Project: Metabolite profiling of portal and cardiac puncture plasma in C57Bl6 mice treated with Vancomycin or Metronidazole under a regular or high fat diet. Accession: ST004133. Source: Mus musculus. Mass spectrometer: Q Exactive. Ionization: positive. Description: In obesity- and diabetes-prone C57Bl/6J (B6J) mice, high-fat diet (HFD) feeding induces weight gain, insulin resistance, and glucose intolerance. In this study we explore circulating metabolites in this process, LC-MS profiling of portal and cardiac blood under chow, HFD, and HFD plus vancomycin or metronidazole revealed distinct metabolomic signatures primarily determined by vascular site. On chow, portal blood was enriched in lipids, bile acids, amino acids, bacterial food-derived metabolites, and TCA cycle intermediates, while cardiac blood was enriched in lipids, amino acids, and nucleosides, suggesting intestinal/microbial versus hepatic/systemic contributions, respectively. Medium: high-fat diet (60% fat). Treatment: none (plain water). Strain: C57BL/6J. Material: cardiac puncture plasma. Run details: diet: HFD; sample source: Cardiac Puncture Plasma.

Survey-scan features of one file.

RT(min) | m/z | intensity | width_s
1.62 | 518.402 | 2.3e5 | 3
1.62 | 222.096 | 2.2e5 | 7
1.62 | 437.285 | 2.0e5 | 3
1.62 | 746.497 | 1.8e5 | 2
1.62 | 492.423 | 1.6e5 | 3
1.62 | 432.329 | 1.9e6 | 3
1.62 | 415.303 | 1.5e6 | 3
1.62 | 279.230 | 7.3e5 | 11
1.62 | 556.271 | 6.9e5 | 3
1.62 | 204.086 | 5.3e5 | 6
1.62 | 512.283 | 3.9e5 | 3
1.62 | 518.367 | 3.1e5 | 5
1.62 | 489.208 | 2.9e5 | 3
1.62 | 251.199 | 2.8e5 | 6
1.62 | 618.416 | 1.9e5 | 4
1.62 | 313.141 | 1.9e5 | 4
1.62 | 588.406 | 1.7e5 | 4
1.62 | 467.370 | 1.6e5 | 5
1.63 | 718.467 | 1.4e6 | 3
1.63 | 430.313 | 8.5e5 | 3
1.63 | 279.157 | 7.5e5 | 3
1.63 | 516.350 | 7.3e5 | 3
1.63 | 413.287 | 4.0e5 | 4
1.63 | 418.313 | 3.7e5 | 3
1.63 | 668.250 | 3.3e5 | 3
1.63 | 345.254 | 2.6e5 | 3
1.63 | 401.287 | 2.6e5 | 3
1.63 | 477.391 | 2.5e5 | 6
1.63 | 461.361 | 2.0e5 | 8
1.63 | 469.386 | 2.0e5 | 4
1.63 | 535.321 | 1.8e5 | 4
1.63 | 506.236 | 1.4e6 | 3
1.63 | 182.080 | 1.1e6 | 3
1.63 | 149.022 | 7.8e5 | 6
1.63 | 337.141 | 6.3e5 | 3
1.63 | 150.054 | 4.2e5 | 3
1.63 | 251.045 | 3.4e5 | 3
1.63 | 467.224 | 1.9e5 | 3
1.63 | 220.135 | 1.7e5 | 3
1.63 | 395.204 | 1.7e5 | 4
1.64 | 343.151 | 1.1e6 | 3
1.64 | 404.298 | 7.9e5 | 3
1.64 | 704.452 | 3.9e5 | 3
1.64 | 387.271 | 3.0e5 | 3
1.64 | 205.085 | 2.3e5 | 3
1.64 | 459.380 | 1.7e5 | 4
1.64 | 502.334 | 1.2e6 | 3
1.64 | 321.164 | 8.5e5 | 2
1.64 | 360.178 | 4.5e5 | 3
1.64 | 414.225 | 4.1e5 | 3
1.64 | 416.298 | 3.9e5 | 2
1.64 | 390.282 | 3.7e5 | 3
1.64 | 790.524 | 3.7e5 | 4
1.64 | 490.371 | 3.0e5 | 4
1.64 | 590.386 | 2.6e5 | 4
1.64 | 353.136 | 2.1e5 | 2
1.64 | 716.452 | 2.0e5 | 3
1.64 | 358.292 | 1.8e5 | 4
1.64 | 171.137 | 1.8e5 | 5
1.65 | 531.405 | 2.0e6 | 3
1.65 | 776.508 | 1.8e6 | 3
1.65 | 341.350 | 1.1e6 | 4
1.65 | 690.436 | 1.1e6 | 3
1.65 | 299.256 | 8.3e5 | 5
1.65 | 445.365 | 7.1e5 | 6
1.65 | 676.420 | 6.5e5 | 3
1.65 | 116.052 | 5.8e5 | 4
1.65 | 227.199 | 4.6e5 | 4
1.65 | 164.033 | 4.5e5 | 2
1.65 | 297.240 | 4.4e5 | 5
1.65 | 269.098 | 3.4e5 | 3
1.65 | 604.402 | 3.0e5 | 4
1.65 | 373.256 | 3.0e5 | 3
1.65 | 402.282 | 2.8e5 | 3
1.65 | 504.277 | 2.6e5 | 2
1.65 | 443.309 | 2.5e5 | 4
1.65 | 576.371 | 2.4e5 | 5
1.65 | 604.437 | 2.2e5 | 5
1.65 | 376.266 | 2.4e5 | 3
1.65 | 269.246 | 1.9e5 | 2
1.66 | 662.406 | 6.9e5 | 3
1.66 | 748.477 | 5.1e5 | 3
1.66 | 762.492 | 4.6e5 | 3
1.66 | 199.168 | 4.5e5 | 4
1.66 | 442.168 | 3.8e5 | 4
1.66 | 330.261 | 3.1e5 | 9
1.66 | 521.417 | 2.7e5 | 4
1.66 | 86.096 | 2.6e5 | 1
1.66 | 419.240 | 2.2e5 | 3
1.66 | 207.173 | 1.7e5 | 6
1.66 | 562.355 | 1.6e5 | 6
1.66 | 144.981 | 1.1e6 | 1
1.66 | 223.168 | 8.8e5 | 5
1.66 | 303.229 | 8.5e5 | 4
1.66 | 446.308 | 7.6e5 | 5
1.66 | 221.152 | 6.4e5 | 5
1.66 | 184.096 | 4.0e5 | 2
1.66 | 504.351 | 3.5e5 | 5
1.66 | 578.255 | 3.3e5 | 5
1.66 | 476.355 | 3.0e5 | 4
1.66 | 590.422 | 2.9e5 | 5
1.66 | 225.183 | 2.7e5 | 5
1.66 | 250.986 | 2.5e5 | 3
1.66 | 359.240 | 2.5e5 | 4
1.66 | 195.137 | 2.4e5 | 5
1.66 | 137.059 | 2.1e5 | 4
1.66 | 734.270 | 1.9e5 | 4
1.66 | 781.463 | 1.8e5 | 4
1.66 | 502.262 | 1.7e5 | 7
1.66 | 264.052 | 4.3e5 | 3
1.66 | 648.390 | 3.9e5 | 4
1.66 | 384.331 | 2.5e5 | 15
1.66 | 263.126 | 2.3e5 | 11
1.66 | 455.297 | 1.9e5 | 3
1.66 | 249.110 | 1.7e5 | 4
1.67 | 385.344 | 7.0e5 | 4
1.67 | 559.380 | 2.7e5 | 3
1.67 | 463.375 | 2.2e5 | 4
1.67 | 487.324 | 1.7e5 | 4
1.67 | 473.308 | 7.2e5 | 3
1.67 | 223.987 | 6.5e5 | 7
1.67 | 285.092 | 2.8e5 | 4
1.68 | 490.334 | 1.3e6 | 4
1.68 | 476.319 | 1.1e6 | 4
1.68 | 666.613 | 9.1e5 | 3
1.68 | 161.132 | 5.9e5 | 3
1.68 | 205.194 | 1.7e5 | 3
1.68 | 734.462 | 1.7e5 | 4
1.68 | 576.406 | 1.6e6 | 4
1.68 | 562.391 | 1.1e6 | 4
1.68 | 165.090 | 4.4e5 | 4
1.68 | 383.364 | 3.4e5 | 3
1.68 | 121.100 | 3.2e5 | 4
1.68 | 634.374 | 3.0e5 | 4
1.68 | 149.132 | 2.8e5 | 4
1.68 | 219.209 | 2.3e5 | 4
1.68 | 614.239 | 2.3e5 | 4
1.69 | 502.241 | 9.9e5 | 4
1.69 | 459.292 | 9.5e5 | 4
1.69 | 175.147 | 4.2e5 | 4
1.69 | 243.209 | 4.1e5 | 3
1.69 | 147.116 | 3.4e5 | 4
1.69 | 92.336 | 2.7e5 | 3
1.69 | 189.163 | 2.2e5 | 4
1.69 | 441.281 | 2.1e5 | 4
1.69 | 203.178 | 2.1e5 | 3
1.69 | 257.224 | 2.0e5 | 3
1.69 | 396.161 | 1.9e5 | 4
1.69 | 397.380 | 1.6e5 | 2
1.69 | 553.331 | 2.3e6 | 4
1.69 | 467.258 | 1.4e6 | 3
1.69 | 135.116 | 4.7e5 | 4
1.69 | 477.322 | 3.3e5 | 5
1.69 | 545.365 | 3.1e5 | 4
1.69 | 355.261 | 2.8e5 | 3
1.69 | 413.214 | 2.8e5 | 8
1.69 | 354.261 | 2.0e5 | 4
1.69 | 81.069 | 1.7e5 | 4
1.69 | 432.292 | 1.6e5 | 5
1.70 | 577.410 | 6.3e5 | 4
1.70 | 359.157 | 1.9e5 | 4
1.70 | 391.282 | 1.7e6 | 3
1.70 | 373.271 | 9.2e5 | 3
1.70 | 440.231 | 1.6e5 | 3
1.71 | 513.339 | 2.3e6 | 4
1.71 | 517.334 | 1.3e6 | 3
1.71 | 313.319 | 8.5e5 | 4
1.71 | 634.447 | 8.1e5 | 4
1.71 | 334.220 | 6.0e5 | 5
1.71 | 539.316 | 5.2e5 | 3
1.71 | 180.101 | 2.9e5 | 4
1.71 | 418.276 | 2.8e5 | 6
1.71 | 394.223 | 2.6e5 | 4
1.71 | 415.318 | 2.6e5 | 3
1.71 | 325.250 | 2.5e5 | 3
1.71 | 409.328 | 1.9e5 | 3
1.71 | 271.204 | 1.9e5 | 4
1.71 | 413.250 | 8.5e5 | 3
1.71 | 522.235 | 4.3e5 | 4
1.71 | 453.243 | 3.1e5 | 3
1.71 | 335.234 | 2.3e5 | 3
1.71 | 611.498 | 1.9e5 | 2
1.71 | 474.302 | 9.8e5 | 5
1.71 | 499.323 | 8.1e5 | 4
1.71 | 439.227 | 7.3e5 | 4
1.71 | 646.535 | 6.6e5 | 3
1.71 | 458.271 | 6.1e5 | 2
1.71 | 449.145 | 5.9e5 | 4
1.71 | 620.359 | 4.4e5 | 3
1.71 | 203.090 | 2.8e5 | 6
1.71 | 546.360 | 2.8e5 | 5
1.72 | 399.235 | 1.3e6 | 3
1.72 | 488.319 | 1.2e6 | 5
1.72 | 317.193 | 6.2e5 | 5
1.72 | 606.344 | 1.9e5 | 4
1.72 | 320.204 | 1.8e5 | 3
1.72 | 465.243 | 6.4e5 | 5
1.72 | 345.224 | 3.8e5 | 3
1.72 | 362.251 | 3.1e5 | 6
1.72 | 611.371 | 1.9e5 | 4
1.72 | 399.323 | 1.8e5 | 4
1.72 | 157.049 | 1.8e5 | 4
1.73 | 606.417 | 1.3e6 | 4
1.73 | 448.323 | 5.3e5 | 4
1.73 | 306.189 | 3.9e5 | 5
1.73 | 541.274 | 1.9e5 | 3
1.73 | 620.431 | 1.8e5 | 4
1.73 | 490.306 | 7.1e5 | 3
1.73 | 331.245 | 3.5e5 | 4
1.73 | 404.260 | 2.5e5 | 6
1.73 | 418.173 | 2.4e5 | 3
1.73 | 101.059 | 1.8e5 | 6
1.74 | 277.126 | 8.0e5 | 5
1.74 | 299.219 | 7.7e5 | 4
1.74 | 646.607 | 3.6e5 | 4
1.74 | 451.227 | 3.3e5 | 3
1.74 | 631.615 | 3.3e5 | 2
1.74 | 348.235 | 2.7e5 | 4
1.74 | 397.218 | 2.6e5 | 5
1.74 | 592.401 | 2.4e5 | 4
1.74 | 415.179 | 2.1e5 | 5
1.74 | 294.152 | 1.9e5 | 4
1.74 | 355.281 | 1.8e5 | 3
1.74 | 345.261 | 1.7e5 | 5
1.74 | 648.623 | 1.9e6 | 3
1.74 | 511.285 | 1.1e6 | 4
1.74 | 317.230 | 1.1e6 | 4
1.74 | 385.219 | 8.3e5 | 3
1.74 | 388.157 | 5.0e5 | 4
1.74 | 437.211 | 4.9e5 | 5
1.74 | 425.212 | 4.8e5 | 4
1.74 | 371.204 | 4.3e5 | 3
1.74 | 214.121 | 4.3e5 | 4
1.74 | 430.240 | 3.8e5 | 3
1.74 | 518.329 | 3.7e5 | 2
1.74 | 399.270 | 3.5e5 | 5
1.74 | 311.136 | 1.6e5 | 2
1.75 | 489.303 | 2.6e6 | 4
1.75 | 471.292 | 2.2e6 | 4
1.75 | 497.269 | 1.9e6 | 4
1.75 | 622.608 | 9.7e5 | 3
1.75 | 411.196 | 4.7e5 | 3
1.75 | 361.238 | 2.6e5 | 4
1.75 | 571.379 | 2.4e5 | 4
1.75 | 372.152 | 2.4e5 | 3
1.75 | 560.228 | 2.0e5 | 5
1.75 | 120.044 | 1.9e5 | 2
1.75 | 387.152 | 1.7e5 | 3
1.75 | 267.170 | 2.0e6 | 3
1.75 | 420.293 | 9.5e5 | 3
1.75 | 329.147 | 8.9e5 | 4
1.75 | 346.220 | 7.4e5 | 5
1.75 | 431.297 | 7.2e5 | 5
1.75 | 403.266 | 6.4e5 | 4
1.75 | 620.592 | 6.3e5 | 3
1.75 | 385.255 | 5.8e5 | 3
1.75 | 630.613 | 5.5e5 | 3
1.75 | 636.624 | 3.5e5 | 3
1.75 | 634.608 | 3.4e5 | 3
1.75 | 211.108 | 2.9e5 | 3
1.75 | 411.233 | 2.8e5 | 4
1.75 | 265.102 | 2.8e5 | 4
1.75 | 129.090 | 2.5e5 | 6
1.75 | 385.292 | 2.2e5 | 4
1.75 | 238.178 | 2.1e5 | 3
1.75 | 602.583 | 2.1e5 | 2
1.75 | 113.059 | 2.0e5 | 8
1.75 | 287.219 | 2.0e5 | 4
1.75 | 388.266 | 1.7e5 | 5
1.75 | 655.270 | 1.7e5 | 2
1.75 | 392.225 | 1.6e6 | 3
1.75 | 285.288 | 1.6e6 | 5
1.75 | 256.189 | 1.0e6 | 4
1.75 | 375.199 | 9.3e5 | 3
1.75 | 156.137 | 8.5e5 | 4
1.75 | 302.230 | 6.6e5 | 5
1.75 | 578.385 | 6.2e5 | 3
1.75 | 401.338 | 6.1e5 | 3
1.75 | 313.235 | 4.4e5 | 5
1.75 | 480.303 | 3.8e5 | 3
1.75 | 325.197 | 3.8e5 | 4
1.75 | 425.249 | 3.0e5 | 5
1.75 | 86.096 | 2.1e5 | 4
1.75 | 217.142 | 2.0e5 | 3
1.75 | 138.054 | 1.9e5 | 2
1.76 | 360.235 | 1.3e6 | 5
1.76 | 378.209 | 9.5e5 | 3
1.76 | 371.276 | 8.8e5 | 3
1.76 | 218.137 | 7.1e5 | 9
1.76 | 490.299 | 3.7e5 | 1
1.76 | 397.181 | 2.7e5 | 2
1.76 | 604.598 | 2.6e5 | 4
1.76 | 406.277 | 1.1e6 | 3
1.76 | 389.286 | 9.4e5 | 4
1.76 | 371.240 | 9.2e5 | 3
1.76 | 272.184 | 2.2e5 | 3
1.76 | 102.091 | 1.8e5 | 4
1.76 | 357.188 | 1.7e5 | 2
1.76 | 374.251 | 1.7e5 | 4
1.77 | 447.256 | 1.8e6 | 3
1.77 | 432.189 | 1.4e6 | 3
1.77 | 178.085 | 7.5e5 | 3
1.77 | 389.250 | 7.5e5 | 4
1.77 | 392.261 | 6.6e5 | 3
1.77 | 279.111 | 5.0e5 | 3
1.77 | 246.168 | 4.9e5 | 5
1.77 | 274.199 | 4.5e5 | 8
1.77 | 423.196 | 3.5e5 | 5
1.77 | 207.137 | 2.7e5 | 7
1.77 | 242.174 | 2.6e5 | 4
1.77 | 267.193 | 2.6e5 | 5
1.77 | 210.111 | 2.5e5 | 3
1.77 | 631.235 | 2.4e5 | 2
1.77 | 496.241 | 2.2e5 | 2
1.77 | 441.245 | 2.1e5 | 5
1.77 | 269.209 | 2.0e5 | 6
1.77 | 405.162 | 1.8e5 | 5
1.77 | 608.593 | 1.8e5 | 3
1.77 | 241.178 | 1.8e6 | 5
1.77 | 483.253 | 1.3e6 | 5
1.77 | 417.281 | 1.3e6 | 5
1.77 | 357.224 | 5.9e5 | 3
1.77 | 315.178 | 5.8e5 | 10
1.77 | 332.204 | 4.7e5 | 4
1.77 | 327.214 | 4.5e5 | 6
1.77 | 413.227 | 3.9e5 | 4
1.77 | 318.188 | 3.4e5 | 4
1.77 | 364.194 | 3.4e5 | 3
1.77 | 203.127 | 3.3e5 | 3
1.77 | 253.178 | 2.8e5 | 5
1.77 | 174.148 | 2.6e5 | 3
1.77 | 268.152 | 2.3e5 | 2
1.77 | 372.280 | 2.1e5 | 2
1.77 | 255.194 | 2.0e5 | 5
1.77 | 339.214 | 1.6e5 | 3
1.78 | 415.229 | 2.0e6 | 3
1.78 | 357.261 | 1.1e6 | 3
1.78 | 375.271 | 1.1e6 | 3
1.78 | 350.214 | 8.2e5 | 2
1.78 | 273.204 | 6.6e5 | 3
1.78 | 375.235 | 5.3e5 | 4
1.78 | 228.158 | 5.2e5 | 4
1.78 | 641.255 | 4.9e5 | 6
1.78 | 594.578 | 4.6e5 | 2
1.78 | 304.173 | 4.2e5 | 6
1.78 | 306.225 | 3.2e5 | 2
1.78 | 347.167 | 3.0e5 | 2
1.78 | 419.178 | 2.6e5 | 4
1.78 | 288.215 | 1.7e5 | 6
1.78 | 152.106 | 1.7e5 | 2
1.78 | 469.238 | 1.4e6 | 4
1.78 | 320.240 | 7.3e5 | 3
1.78 | 409.180 | 4.5e5 | 3
1.78 | 132.044 | 3.7e5 | 5
1.78 | 333.188 | 3.2e5 | 3
1.78 | 666.634 | 2.9e5 | 2
1.78 | 508.205 | 2.5e5 | 5
1.78 | 566.546 | 2.5e5 | 2
1.78 | 454.169 | 2.3e5 | 4
1.79 | 115.075 | 1.6e6 | 3
1.79 | 455.222 | 1.0e6 | 3
1.79 | 520.505 | 5.2e5 | 3
1.79 | 311.181 | 5.0e5 | 5
1.79 | 476.282 | 4.3e5 | 3
1.79 | 510.220 | 3.4e5 | 3
1.79 | 295.188 | 3.1e5 | 4
1.79 | 423.211 | 3.0e5 | 2
1.79 | 309.203 | 2.1e5 | 4
1.79 | 281.127 | 1.8e5 | 2
1.79 | 390.208 | 1.2e6 | 3
1.79 | 364.230 | 4.9e5 | 5
1.79 | 313.139 | 3.8e5 | 3
1.79 | 336.199 | 3.4e5 | 2
1.79 | 242.181 | 3.3e5 | 5
1.79 | 210.147 | 2.8e5 | 3
1.79 | 279.193 | 2.1e5 | 3
1.79 | 391.147 | 1.7e5 | 2
1.80 | 436.251 | 2.5e6 | 4
1.80 | 401.214 | 2.0e6 | 4
1.80 | 538.516 | 1.6e6 | 2
1.80 | 387.199 | 1.4e6 | 5
1.80 | 276.215 | 1.0e6 | 4
1.80 | 406.313 | 9.1e5 | 4
1.80 | 376.193 | 5.3e5 | 3
1.80 | 232.153 | 4.9e5 | 5
1.80 | 341.229 | 4.5e5 | 4
1.80 | 378.245 | 4.4e5 | 4
1.80 | 258.170 | 3.4e5 | 1
1.80 | 473.271 | 3.2e5 | 2
1.80 | 370.105 | 3.2e5 | 2
1.80 | 491.282 | 2.2e5 | 1
1.80 | 303.287 | 2.1e5 | 2
1.80 | 540.531 | 1.9e5 | 1
1.80 | 256.153 | 6.3e5 | 7
1.80 | 97.101 | 5.9e5 | 3
1.80 | 120.088 | 5.0e5 | 6
1.80 | 359.240 | 3.5e5 | 3
1.80 | 83.085 | 2.9e5 | 2
1.80 | 169.121 | 1.9e5 | 3
1.80 | 441.206 | 8.8e5 | 2
